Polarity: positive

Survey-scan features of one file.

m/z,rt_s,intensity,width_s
117.938,7,2.1e1,4
102.015,8,1.5e1,5
130.970,11,6.0e1,32
139.966,12,1.5e1,6
145.932,13,2.4e1,15
143.965,16,2.5e1,5
142.967,16,1.5e1,2
102.020,17,1.6e1,7
117.938,18,2.2e1,3
135.949,19,1.5e1,7
102.018,22,1.5e1,3
145.932,24,1.9e1,3
128.955,25,4.7e1,19
158.006,28,2.8e1,7
130.972,36,4.2e1,8
139.967,37,1.5e1,7
386.894,42,8.4e1,4
701.745,42,8.2e1,4
100.030,42,5.4e1,5
754.800,42,5.3e1,4
529.833,42,4.7e1,3
327.882,42,4.6e1,3
871.744,42,4.5e1,4
243.003,42,3.5e1,2
813.767,42,2.8e1,3
513.780,42,2.0e1,3
871.243,42,1.8e1,4
557.819,43,8.2e1,3
611.849,43,7.7e1,3
215.911,43,6.9e1,5
556.824,43,6.7e1,3
496.875,43,5.9e1,4
786.743,43,4.8e1,4
185.961,43,4.8e1,4
446.805,43,4.8e1,3
785.754,43,4.3e1,4
116.992,43,4.1e1,4
110.683,43,4.0e1,3
475.761,43,2.8e1,3
531.820,43,2.1e1,3
986.688,43,1.9e1,3
526.869,43,8.5e1,3
555.820,43,8.3e1,3
756.774,43,7.1e1,3
498.879,43,6.6e1,4
416.848,43,6.1e1,3
584.852,43,5.8e1,4
442.850,43,5.6e1,4
443.850,43,5.4e1,3
870.760,43,4.8e1,4
263.927,43,4.4e1,3
868.762,43,4.1e1,4
133.003,43,3.7e1,5
367.859,43,2.9e1,4
110.268,43,2.4e1,3
296.933,44,7.6e1,4
481.824,44,6.0e1,4
582.852,44,5.8e1,4
300.895,44,5.3e1,4
901.722,44,3.1e1,4
450.877,44,6.2e1,4
117.950,44,3.7e1,4
123.045,44,3.5e1,5
358.820,47,8.5e1,3
446.734,50,6.1e1,3
305.123,51,8.1e1,5
131.057,51,6.2e1,4
472.838,51,6.0e1,4
120.068,51,5.7e1,2
127.045,52,2.6e1,3
203.052,53,6.3e1,4
197.004,53,6.6e1,2
513.087,53,4.6e1,3
120.073,53,3.9e1,2
353.069,54,3.6e1,2
133.065,55,5.1e1,10
652.185,55,7.2e1,4
120.067,55,3.9e1,3
381.522,55,3.2e1,3
163.060,56,8.3e1,3
152.062,56,6.9e1,2
112.055,56,6.8e1,3
504.173,56,4.5e1,3
645.116,56,4.3e1,3
109.035,56,3.6e1,3
258.098,56,2.7e1,3
115.044,56,2.5e1,4
696.173,56,8.5e1,3
1032.213,56,7.8e1,2
475.155,56,6.3e1,4
134.047,56,5.9e1,6
175.115,56,3.7e1,3
740.116,56,2.8e1,4
709.163,56,2.5e1,4
739.103,57,7.0e1,3
381.631,57,6.9e1,4
247.038,57,6.9e1,11
738.096,57,6.7e1,4
133.062,57,6.0e1,12
728.092,57,4.9e1,3
525.626,57,4.4e1,3
805.118,57,6.5e1,4
265.006,57,4.8e1,9
396.021,57,4.3e1,3
799.067,58,6.4e1,4
499.086,58,5.7e1,6
169.012,59,5.0e1,3
280.938,59,8.0e1,3
517.978,59,3.4e1,5
660.967,59,2.3e1,2
518.968,60,4.1e1,4
244.988,60,3.6e1,5
212.844,60,1.5e1,4
219.022,60,2.0e1,5
174.892,61,3.5e1,6
739.082,62,3.2e1,4
396.010,62,3.9e1,11
898.997,62,1.7e1,2
127.043,63,3.0e1,23
145.051,63,1.8e1,3
475.145,63,1.8e1,5
494.987,63,3.5e1,10
275.986,63,3.5e1,5
455.071,63,3.1e1,3
576.052,63,2.3e1,4
123.051,64,2.4e1,11
230.991,65,2.3e1,3
184.075,65,1.6e1,3
305.992,65,1.6e1,4
246.977,66,1.8e1,6
361.948,67,2.7e1,5
102.059,67,2.1e1,8
138.060,67,1.9e1,4
531.036,68,1.8e1,4
489.165,68,1.5e1,5
553.018,68,1.6e1,3
157.012,70,2.9e1,5
215.012,70,1.5e1,2
396.006,71,2.8e1,4
113.967,71,2.1e1,2
543.096,71,5.7e1,5
275.984,71,3.7e1,5
134.047,71,2.2e1,5
143.033,72,1.5e1,4
396.012,73,3.3e1,3
230.989,74,3.7e1,5
113.967,75,1.7e1,7
165.053,75,2.5e1,4
189.041,76,1.9e1,7
129.023,76,4.3e1,5
589.031,76,2.9e1,7
141.960,77,2.3e1,10
494.991,77,1.7e1,4
338.082,78,1.8e1,4
460.179,79,5.9e1,3
101.027,79,1.5e1,7
136.062,79,7.6e1,3
112.055,79,3.8e1,3
242.550,79,2.2e1,3
115.042,79,2.1e1,3
217.125,80,7.6e1,2
124.043,80,5.8e1,3
263.008,80,5.7e1,4
263.950,80,1.5e1,6
215.015,81,1.9e1,4
147.080,81,2.5e1,4
393.962,82,3.9e1,4
157.014,82,3.8e1,12
169.015,82,1.5e1,4
453.940,83,2.4e1,4
128.956,83,1.8e1,5
434.950,83,1.4e1,4
165.055,84,5.3e1,7
246.979,84,3.7e1,5
418.938,84,1.5e1,3
104.060,85,4.9e1,6
314.964,85,1.7e1,6
401.935,86,5.2e1,5
269.963,86,4.6e1,5
435.939,86,3.7e1,7
145.011,86,2.5e1,3
134.047,86,2.1e1,7
419.946,86,6.3e1,5
175.024,86,4.9e1,13
390.983,86,1.8e1,5
113.969,86,1.8e1,6
115.044,86,1.6e1,7
118.090,88,1.6e1,4
320.130,88,2.0e1,5
148.063,89,3.9e1,7
452.973,89,3.6e1,3
123.008,89,1.7e1,4
430.999,89,1.6e1,4
189.036,89,1.6e1,9
141.019,89,5.1e1,4
449.936,89,4.8e1,4
462.956,89,4.6e1,5
125.029,89,4.5e1,5
143.034,89,4.4e1,3
405.964,89,3.3e1,5
